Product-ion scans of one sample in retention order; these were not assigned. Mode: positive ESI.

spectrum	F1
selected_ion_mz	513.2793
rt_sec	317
#m/z (Th)	I(rel) (%)
111.041	11
129.099	6
133.085	13
134.088	7
144.078	11
145.014	7
160.045	11
163.022	8
166.090	9
189.045	8
210.117	9
233.066	10
243.127	8
251.084	13
277.095	10
284.138	9
303.112	8
453.197	6
497.269	7
511.274	42
511.610	41
513.278	100

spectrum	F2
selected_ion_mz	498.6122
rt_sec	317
#m/z (Th)	I(rel) (%)
102.066	21
111.038	26
124.084	45
133.085	99
144.076	25
146.092	54
166.088	27
177.110	100
189.045	21
213.089	17
221.135	23
240.107	19
240.187	18
321.119	22
349.184	21
365.143	20
437.243	22
467.569	18
481.249	20
481.920	22
496.597	52
496.931	94

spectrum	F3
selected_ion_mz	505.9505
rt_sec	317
#m/z (Th)	I(rel) (%)
124.083	26
130.049	32
131.055	28
133.088	72
144.076	56
152.059	32
166.089	54
174.070	44
177.112	100
210.115	26
221.138	29
243.135	30
287.146	30
365.147	22
380.184	22
419.213	21
469.232	25

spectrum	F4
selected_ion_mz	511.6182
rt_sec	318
#m/z (Th)	I(rel) (%)
133.084	100
134.087	61
144.071	80
145.019	62
177.110	75
183.075	67
189.041	86
199.087	72
207.056	73
215.057	64
219.084	56
233.069	62
240.108	69
262.121	59
263.111	84
277.095	71
303.111	81
375.189	64
485.266	68
496.592	62

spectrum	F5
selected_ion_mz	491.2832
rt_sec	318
#m/z (Th)	I(rel) (%)
102.066	29
117.097	29
124.081	20
133.085	100
137.056	17
140.036	18
144.073	48
152.058	30
166.086	25
174.073	18
175.096	18
177.108	38
178.119	16
195.060	17
196.083	17
277.102	26
292.131	19
315.978	17
337.199	19
359.080	17
464.562	17
471.749	17

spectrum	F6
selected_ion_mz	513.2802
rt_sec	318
#m/z (Th)	I(rel) (%)
133.085	35
135.103	13
139.028	14
144.077	17
166.089	11
177.112	16
178.111	9
195.062	12
196.078	17
221.141	10
233.073	15
243.130	9
251.079	20
265.164	10
277.091	12
393.210	11
467.350	12
481.263	11
496.932	15
511.276	45
511.609	34
513.279	100

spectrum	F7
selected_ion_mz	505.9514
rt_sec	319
#m/z (Th)	I(rel) (%)
102.066	18
124.082	13
133.085	100
137.067	21
139.051	13
144.080	16
146.096	11
155.098	19
160.046	10
164.111	10
166.090	24
177.111	36
210.109	16
221.135	25
227.095	10
261.123	10
277.090	11
309.202	11
328.651	11
393.204	12
463.248	12

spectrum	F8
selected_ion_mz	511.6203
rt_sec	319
#m/z (Th)	I(rel) (%)
102.067	34
124.081	24
133.085	100
144.076	30
155.098	26
161.052	27
166.089	32
168.105	22
177.112	85
178.119	19
190.115	25
207.050	24
233.072	27
265.164	19
277.092	36
341.809	18
344.906	21
431.205	24
437.232	29
481.258	34
496.923	25

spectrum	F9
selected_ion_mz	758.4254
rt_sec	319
#m/z (Th)	I(rel) (%)
102.070	8
115.083	8
133.087	18
133.113	9
177.109	24
183.146	9
188.099	7
316.842	7
355.667	8
409.946	8
429.120	10
451.934	7
460.192	8
498.970	7
566.362	8
629.318	7
636.343	9
642.543	8
684.952	7
755.422	10
755.933	10
758.424	100

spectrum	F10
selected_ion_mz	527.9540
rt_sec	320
#m/z (Th)	I(rel) (%)
120.083	6
133.085	11
139.028	7
144.079	7
145.018	5
166.085	7
177.112	7
189.035	5
232.123	5
233.070	10
277.096	5
315.140	5
409.172	6
435.223	5
436.923	5
481.268	5
511.269	7
525.276	7
525.951	42
526.283	36
527.954	100

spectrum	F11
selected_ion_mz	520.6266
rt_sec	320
#m/z (Th)	I(rel) (%)
133.086	54
144.074	78
152.058	31
153.077	22
166.088	44
168.107	19
175.053	30
177.112	100
188.100	39
196.085	29
201.123	22
210.114	26
254.130	20
277.095	28
331.165	18
425.221	21
435.223	21
485.564	19
503.940	28

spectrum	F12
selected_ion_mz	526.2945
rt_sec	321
#m/z (Th)	I(rel) (%)
111.044	20
133.085	33
144.075	68
152.058	28
160.051	19
166.085	26
177.111	60
188.099	42
189.044	22
196.078	18
206.774	18
221.132	24
233.066	21
277.092	23
391.180	26
511.615	20
512.860	20
526.288	100

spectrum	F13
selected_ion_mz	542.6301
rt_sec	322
#m/z (Th)	I(rel) (%)
133.086	7
144.078	5
166.088	5
177.077	5
177.112	6
188.103	5
233.069	4
240.113	5
251.087	5
277.093	5
321.120	4
525.952	7
526.298	4
539.940	5
540.629	35
540.959	33
541.090	5
542.632	100

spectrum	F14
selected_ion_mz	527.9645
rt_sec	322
#m/z (Th)	I(rel) (%)
124.079	16
129.044	10
133.085	92
144.075	28
145.016	14
155.095	15
166.088	13
168.107	17
175.094	19
177.111	43
188.099	15
199.098	15
218.098	10
221.136	13
233.065	14
265.168	20
393.223	12
419.225	12
525.290	19
525.768	10
525.947	100
526.283	69

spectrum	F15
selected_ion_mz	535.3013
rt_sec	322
#m/z (Th)	I(rel) (%)
133.085	75
144.076	92
145.016	21
155.070	24
166.088	65
174.068	36
177.112	100
188.102	35
189.040	23
196.085	25
199.093	20
210.114	51
222.146	17
232.134	18
254.134	19
262.124	38
303.113	18
349.167	19
449.228	19
513.613	22
525.285	19

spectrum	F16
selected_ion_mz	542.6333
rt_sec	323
#m/z (Th)	I(rel) (%)
102.066	11
124.079	19
133.085	53
144.074	38
166.088	17
177.111	29
188.104	16
221.139	15
233.066	15
240.112	12
243.119	13
251.082	9
262.128	11
303.108	8
309.968	8
393.205	8
481.263	11
523.272	10
525.284	9
540.624	47
540.958	44
542.628	100

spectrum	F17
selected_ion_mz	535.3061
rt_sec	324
#m/z (Th)	I(rel) (%)
102.066	59
124.078	38
133.086	100
144.077	42
146.091	17
161.059	14
166.088	38
177.113	55
178.110	18
195.063	15
210.106	18
221.137	29
239.136	16
241.274	15
287.136	18
405.205	18
437.231	17
513.624	19
518.602	14
519.934	14
525.308	14
530.873	15

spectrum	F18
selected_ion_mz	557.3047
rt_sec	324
#m/z (Th)	I(rel) (%)
133.084	5
139.029	3
144.076	5
161.048	4
166.090	5
177.109	6
178.113	3
188.099	4
240.118	3
277.095	4
365.136	3
448.172	2
540.956	3
555.299	21
555.636	24
557.304	100

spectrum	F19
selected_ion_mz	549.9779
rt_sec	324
#m/z (Th)	I(rel) (%)
102.063	17
133.085	67
139.051	23
144.075	100
166.090	39
177.111	32
178.115	16
188.099	28
196.086	27
221.136	29
233.067	18
243.121	18
265.168	16
284.134	15
305.165	16
347.166	20
349.175	18
350.169	19
375.196	28
437.219	15
477.938	15
493.246	16

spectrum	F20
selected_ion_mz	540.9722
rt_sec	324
#m/z (Th)	I(rel) (%)
102.069	40
124.082	36
133.087	100
135.048	16
139.027	24
144.076	64
146.092	33
155.098	39
166.089	48
168.105	30
177.112	58
178.115	17
199.125	20
221.137	39
222.142	20
240.109	25
243.118	22
277.095	18
349.188	24
481.257	19

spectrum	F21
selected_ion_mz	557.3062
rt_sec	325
#m/z (Th)	I(rel) (%)
133.085	17
144.075	15
166.089	6
175.097	6
177.111	27
189.043	4
196.085	6
221.139	8
331.174	5
393.213	4
405.201	5
437.235	5
481.270	5
555.300	32
555.635	37
557.305	100

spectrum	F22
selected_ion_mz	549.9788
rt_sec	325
#m/z (Th)	I(rel) (%)
102.067	40
111.043	25
115.073	19
131.055	26
131.061	22
133.085	100
139.051	17
144.076	75
146.093	26
152.058	50
166.088	45
175.094	22
177.111	75
178.115	46
188.099	47
189.041	18
196.083	28
221.135	25
232.127	17
449.228	23
525.288	17
526.279	27

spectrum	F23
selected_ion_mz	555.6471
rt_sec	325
#m/z (Th)	I(rel) (%)
102.067	38
124.080	16
131.068	17
133.084	100
134.086	21
139.041	19
144.077	54
146.094	18
155.099	21
157.084	18
161.043	15
166.086	33
177.112	55
178.112	14
188.100	33
190.119	19
218.096	20
221.138	43
232.135	14
277.092	23
479.241	15

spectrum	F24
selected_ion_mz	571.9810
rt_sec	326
#m/z (Th)	I(rel) (%)
110.070	3
133.085	5
140.030	4
144.077	8
161.047	3
166.062	4
166.089	5
174.068	4
177.111	13
188.102	3
199.094	3
221.133	4
237.124	3
254.143	6
262.129	3
298.148	3
321.111	3
441.240	4
569.315	5
569.974	20
570.312	18
571.981	100

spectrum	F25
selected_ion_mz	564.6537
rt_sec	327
#m/z (Th)	I(rel) (%)
102.066	57
124.079	22
133.084	100
139.047	20
144.075	84
146.092	19
152.055	25
166.088	63
174.072	22
177.110	55
188.103	36
195.129	22
209.093	19
210.113	38
218.090	24
221.137	25
233.060	19
254.135	21
271.119	22
277.091	26
435.222	25
548.290	24

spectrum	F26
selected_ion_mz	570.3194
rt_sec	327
#m/z (Th)	I(rel) (%)
111.044	24
133.085	97
144.076	100
146.094	43
148.033	40
166.087	57
177.111	90
188.105	27
189.043	30
199.093	31
221.141	33
265.164	23
349.176	22
376.185	25
437.236	30
438.237	25
555.972	24

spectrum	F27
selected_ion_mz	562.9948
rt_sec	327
#m/z (Th)	I(rel) (%)
101.971	11
102.068	56
110.073	11
112.091	13
124.078	45
129.100	11
131.058	18
133.085	100
135.041	11
144.075	31
146.093	25
155.097	16
166.087	14
177.110	54
188.106	15
196.090	15
199.093	13
221.137	21
265.161	13
277.094	20
331.174	15
481.258	11

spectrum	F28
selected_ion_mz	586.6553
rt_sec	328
#m/z (Th)	I(rel) (%)
133.087	6
144.077	7
166.090	4
177.109	5
191.771	3
192.111	2
221.142	5
240.115	2
251.077	2
254.142	4
265.163	3
276.150	3
277.093	3
365.143	3
469.262	2
511.600	3
566.134	3
569.302	2
569.979	3
584.651	26
584.983	23
586.657	100

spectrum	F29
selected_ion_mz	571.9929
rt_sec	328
#m/z (Th)	I(rel) (%)
102.065	22
133.086	85
144.076	56
146.092	28
159.090	12
166.086	15
168.108	18
177.111	71
188.099	16
207.783	12
210.116	15
221.134	21
222.139	13
233.071	13
305.159	15
349.182	17
393.202	13
481.254	13
528.281	12
569.977	100
570.309	63
570.371	15

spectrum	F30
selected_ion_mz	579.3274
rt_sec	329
#m/z (Th)	I(rel) (%)
102.066	47
122.059	23
124.082	32
131.059	24
133.086	100
137.062	27
144.076	55
146.090	27
152.062	25
155.100	34
166.089	70
177.111	99
188.102	34
232.129	33
243.112	22
277.103	25
284.134	22
421.225	23
493.247	19
557.654	23
557.958	21
562.966	19

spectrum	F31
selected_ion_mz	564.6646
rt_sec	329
#m/z (Th)	I(rel) (%)
102.066	52
113.060	28
124.081	29
131.057	16
133.085	100
144.076	41
146.093	27
163.027	19
166.089	26
168.103	24
174.072	21
175.096	17
177.111	67
181.058	14
188.106	15
196.085	23
210.119	16
222.140	15
232.122	19
240.140	15
375.193	30
540.935	14

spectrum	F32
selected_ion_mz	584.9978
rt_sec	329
#m/z (Th)	I(rel) (%)
102.069	29
124.080	48
129.097	18
133.087	73
144.075	41
166.089	27
175.094	37
177.112	100
188.101	41
191.118	16
221.137	19
233.133	18
254.139	23
266.164	18
309.180	18
331.173	20
349.192	29
481.262	15
569.320	27
569.967	20
570.642	20
581.197	14

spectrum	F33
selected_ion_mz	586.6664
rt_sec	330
#m/z (Th)	I(rel) (%)
102.068	25
124.079	39
133.086	70
144.075	69
146.095	28
155.085	14
166.089	73
175.092	13
177.112	53
188.101	21
210.110	15
393.209	34
395.201	12
412.149	11
437.226	11
481.254	22
525.291	29
533.596	13
569.310	24
571.313	12
584.651	100
584.991	31

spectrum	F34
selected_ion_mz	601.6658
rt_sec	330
#m/z (Th)	I(rel) (%)
129.099	3
133.086	9
144.074	9
166.090	9
168.106	4
177.112	9
188.101	6
189.042	3
221.127	4
232.129	3
254.144	4
262.122	7
277.091	4
482.257	3
525.279	4
551.305	3
584.657	3
584.979	3
599.326	26
599.663	25
599.993	10
601.664	100

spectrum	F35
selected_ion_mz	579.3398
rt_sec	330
#m/z (Th)	I(rel) (%)
102.064	49
123.052	14
124.079	56
129.097	29
131.066	32
133.085	100
134.091	19
144.075	36
146.096	22
155.098	41
166.090	21
168.107	20
177.109	96
188.102	17
196.091	22
210.121	14
221.140	14
295.737	15
331.170	14
339.876	14
525.282	15
541.241	16

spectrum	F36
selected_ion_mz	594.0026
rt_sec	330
#m/z (Th)	I(rel) (%)
133.086	89
134.086	25
144.076	100
146.090	18
166.090	72
175.091	42
177.111	92
188.103	43
196.083	37
210.113	22
221.136	22
233.069	19
251.084	17
265.163	16
287.145	19
375.203	19
463.248	18
569.322	16
571.991	16
582.321	19
592.309	16

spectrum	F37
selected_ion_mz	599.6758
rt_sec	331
#m/z (Th)	I(rel) (%)
102.068	32
117.090	16
124.079	30
131.067	16
133.085	94
144.076	65
155.090	23
161.063	21
166.091	25
168.104	23
175.090	21
177.111	100
188.100	22
221.134	19
277.091	20
331.177	18
393.206	25
430.015	17
435.219	19
437.233	28

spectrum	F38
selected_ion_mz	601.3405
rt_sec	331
#m/z (Th)	I(rel) (%)
102.067	38
124.080	41
133.086	84
134.090	21
144.076	51
146.095	17
155.097	27
166.090	56
177.111	100
188.100	19
199.090	17
209.105	24
221.138	28
233.069	19
287.147	34
349.182	21
375.201	15
481.258	21
599.329	56
599.659	76

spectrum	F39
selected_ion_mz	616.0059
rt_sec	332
#m/z (Th)	I(rel) (%)
110.071	4
133.084	11
134.092	4
144.076	12
166.088	9
188.102	6
189.044	4
232.133	5
262.123	4
277.096	3
375.196	3
468.004	3
507.265	4
595.350	3
599.328	3
614.000	22
614.334	19
616.008	100

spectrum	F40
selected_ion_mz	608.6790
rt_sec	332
#m/z (Th)	I(rel) (%)
124.080	26
131.063	21
133.085	100
133.111	17
139.052	18
144.075	77
155.098	28
161.061	18
166.089	65
177.111	67
183.056	17
188.102	53
207.112	21
210.117	44
221.135	18
222.138	20
232.129	16
233.068	17
481.256	18
586.658	19
586.988	19
587.326	21

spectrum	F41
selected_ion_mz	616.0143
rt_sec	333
#m/z (Th)	I(rel) (%)
102.066	5
124.077	11
131.070	4
133.085	28
134.087	7
144.075	30
146.094	9
155.102	7
166.087	15
177.110	28
188.101	6
221.135	8
232.129	5
233.067	6
349.182	6
437.232	5
481.263	5
525.279	5
525.286	5
614.003	27
614.334	18
616.005	100

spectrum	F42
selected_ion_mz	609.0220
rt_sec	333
#m/z (Th)	I(rel) (%)
102.069	20
124.079	26
131.058	22
131.076	14
133.085	100
134.087	14
144.077	40
146.095	24
159.101	11
166.082	21
174.071	14
177.112	91
178.115	23
210.116	15
221.137	15
232.131	18
254.142	12
265.165	19
287.151	13
332.162	12
349.187	11
405.202	12

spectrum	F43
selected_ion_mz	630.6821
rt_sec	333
#m/z (Th)	I(rel) (%)
117.088	4
133.085	7
138.032	4
144.074	8
162.042	3
166.090	7
177.112	8
178.119	3
213.081	2
232.120	4
240.113	3
284.138	5
375.196	2
438.230	3
525.282	2
573.627	2
613.352	2
614.344	3
628.677	22
628.838	2
629.010	22
630.682	100

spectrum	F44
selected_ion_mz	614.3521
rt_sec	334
#m/z (Th)	I(rel) (%)
102.068	26
133.086	100
144.078	59
146.091	23
166.089	43
168.103	21
173.124	20
175.093	20
177.112	96
178.114	16
182.054	17
188.100	18
221.139	38
254.142	26
262.119	21
265.156	16
287.146	19
312.221	20
393.203	18
437.226	26
569.306	25

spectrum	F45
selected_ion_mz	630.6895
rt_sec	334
#m/z (Th)	I(rel) (%)
102.067	46
124.080	30
133.085	83
144.078	61
146.093	28
161.111	17
166.090	56
177.110	91
188.102	23
210.116	17
215.136	17
221.132	18
232.128	19
265.165	16
287.141	17
375.200	24
393.202	21
435.207	19
525.290	17
569.323	19
628.672	100
629.013	78

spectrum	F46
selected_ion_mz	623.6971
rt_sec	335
#m/z (Th)	I(rel) (%)
133.086	4
177.111	2
393.971	3
415.973	3
455.986	2
475.994	3
477.990	5
540.005	12
541.007	2
558.016	5
622.028	100

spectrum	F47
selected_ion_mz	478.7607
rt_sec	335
#m/z (Th)	I(rel) (%)
102.071	39
131.060	46
133.086	71
144.074	70
145.016	36
146.093	34
147.034	35
152.058	53
161.045	38
166.086	57
174.072	79
177.112	83
182.055	43
196.085	77
217.092	34
218.095	60
221.135	46
233.071	53
259.088	41
277.096	32
477.258	100
478.760	34

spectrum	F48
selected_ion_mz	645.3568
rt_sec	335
#m/z (Th)	I(rel) (%)
133.085	7
144.075	10
166.089	7
175.103	3
177.110	12
182.059	3
188.100	8
210.118	7
221.139	3
232.129	3
309.197	4
514.507	3
523.272	3
607.494	4
613.328	3
614.341	3
629.026	3
643.350	18
643.691	12
645.357	100

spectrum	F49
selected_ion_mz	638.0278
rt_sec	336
#m/z (Th)	I(rel) (%)
102.065	33
124.079	18
131.060	29
133.085	100
137.061	29
144.075	67
146.093	20
166.090	22
175.094	23
177.111	54
188.101	45
189.101	16
196.085	16
210.116	22
221.137	30
232.129	31
243.117	17
254.140	17
339.166	17
375.191	16
469.256	16
616.405	19

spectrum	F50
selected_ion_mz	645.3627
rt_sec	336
#m/z (Th)	I(rel) (%)
102.068	7
124.079	7
133.085	23
144.075	13
146.090	6
166.088	14
177.111	21
178.118	6
188.102	9
189.034	5
199.093	5
210.113	5
221.136	9
233.068	9
243.113	5
287.144	8
375.197	5
525.283	13
526.296	5
643.352	26
643.685	17
645.358	100

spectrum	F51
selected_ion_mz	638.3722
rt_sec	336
#m/z (Th)	I(rel) (%)
102.067	31
117.093	24
124.082	37
131.067	13
133.086	100
134.087	23
136.072	15
144.076	46
146.093	25
155.098	16
166.089	42
177.111	66
178.113	16
188.105	22
210.114	20
221.137	31
232.129	22
254.141	14
391.186	13
437.223	14
616.022	16
616.338	20

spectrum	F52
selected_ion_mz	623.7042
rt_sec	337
#m/z (Th)	I(rel) (%)
133.086	2
331.954	2
393.967	3
455.986	3
475.992	3
477.989	5
540.005	13
558.017	5
622.029	100

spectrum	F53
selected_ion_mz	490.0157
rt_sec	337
#m/z (Th)	I(rel) (%)
122.052	22
124.081	22
133.084	62
139.034	42
144.076	100
152.059	26
161.044	34
161.063	26
166.086	38
174.072	60
177.112	50
188.099	28
189.043	28
196.087	36
221.134	25
233.068	75
240.113	22
315.147	22
393.216	22
481.264	39
488.263	39
490.014	36

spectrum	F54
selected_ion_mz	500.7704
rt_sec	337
#m/z (Th)	I(rel) (%)
129.045	29
131.059	24
133.063	27
133.087	54
139.032	58
144.075	67
148.036	34
152.058	43
162.043	25
163.028	27
166.086	53
174.070	34
177.111	35
188.100	34
196.084	28
207.049	28
233.069	61
251.074	24
262.124	25
277.095	41
499.269	53
500.769	100

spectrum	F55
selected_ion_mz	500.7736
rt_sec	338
#m/z (Th)	I(rel) (%)
111.040	18
124.080	19
133.085	100
139.031	22
139.049	26
144.077	77
146.093	25
152.060	25
166.090	54
174.072	26
175.091	21
177.110	61
189.042	24
196.084	24
218.097	17
232.131	24
233.067	38
262.121	26
277.093	19
349.186	25
499.269	18
500.770	37

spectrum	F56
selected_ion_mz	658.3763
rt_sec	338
#m/z (Th)	I(rel) (%)
102.067	37
124.079	35
133.086	100
144.076	92
146.094	45
159.102	18
166.088	77
177.111	79
178.112	22
187.141	20
188.100	26
190.117	24
199.071	22
199.120	22
201.116	22
210.116	20
221.139	41
349.179	27
375.203	21
393.207	24
419.215	29
639.357	19

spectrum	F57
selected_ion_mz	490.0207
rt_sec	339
#m/z (Th)	I(rel) (%)
102.069	48
117.089	22
124.080	26
131.062	26
133.086	100
134.092	29
144.077	28
152.059	29
166.087	25
177.112	91
178.113	23
189.042	52
196.090	42
210.117	26
218.098	23
233.065	31
251.077	24
306.146	27
337.166	24
463.256	25
488.256	22
490.023	48

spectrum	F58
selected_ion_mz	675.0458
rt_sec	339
#m/z (Th)	I(rel) (%)
102.066	13
110.070	5
124.080	6
133.085	19
144.077	17
146.091	13
166.089	9
177.109	11
178.107	5
188.101	14
203.806	5
210.116	9
254.147	5
287.156	5
525.300	6
583.325	6
631.021	6
658.362	7
672.702	15
673.043	21
673.376	9
675.044	100

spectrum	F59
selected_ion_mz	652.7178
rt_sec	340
#m/z (Th)	I(rel) (%)
102.067	50
113.056	14
117.088	18
124.079	17
129.103	35
133.085	100
134.089	22
144.075	25
146.093	38
155.098	26
157.057	15
166.088	38
177.112	43
188.103	56
210.118	16
221.137	15
233.162	15
254.144	15
260.103	15
521.264	15
525.983	14
604.376	17

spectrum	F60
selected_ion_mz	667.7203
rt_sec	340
#m/z (Th)	I(rel) (%)
102.067	36
124.079	22
129.103	18
131.065	16
133.086	100
134.090	13
137.064	14
144.076	20
146.151	11
155.097	21
166.089	21
168.104	21
177.111	50
188.098	24
199.126	14
210.116	15
232.127	14
235.108	11
284.141	11
622.023	23
645.685	10
650.716	11

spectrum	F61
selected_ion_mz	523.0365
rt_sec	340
#m/z (Th)	I(rel) (%)
102.064	22
131.056	26
133.085	73
139.032	22
140.029	21
144.077	29
163.029	20
166.090	28
174.069	22
177.112	40
188.099	26
189.042	34
196.081	31
218.097	36
233.067	56
309.161	22
437.227	30
481.254	23
493.263	22
521.278	75
521.529	59
523.039	100

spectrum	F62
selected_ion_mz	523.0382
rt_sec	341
#m/z (Th)	I(rel) (%)
133.085	55
138.030	25
139.035	31
144.075	51
152.053	19
163.025	21
166.090	23
177.110	66
188.103	27
189.041	22
196.085	25
221.135	43
233.070	32
251.079	22
262.122	29
277.099	34
284.139	23
303.108	26
481.265	24
521.278	53
521.533	19
523.036	100

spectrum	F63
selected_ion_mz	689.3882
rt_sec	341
#m/z (Th)	I(rel) (%)
117.093	5
124.081	10
133.064	7
133.086	24
144.077	24
166.088	7
168.109	7
177.110	20
210.110	6
227.087	5
233.139	5
242.135	5
265.162	5
283.181	7
393.206	12
437.229	5
481.257	7
525.290	6
567.322	7
687.375	13
687.715	20
689.385	100

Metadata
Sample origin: Homo sapiens
Instrument: maXis
Preparation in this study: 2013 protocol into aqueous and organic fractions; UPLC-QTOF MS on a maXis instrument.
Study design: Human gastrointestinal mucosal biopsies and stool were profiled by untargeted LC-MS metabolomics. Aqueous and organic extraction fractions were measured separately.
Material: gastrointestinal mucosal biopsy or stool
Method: aqueous extract, maXis
Title: Human dataset
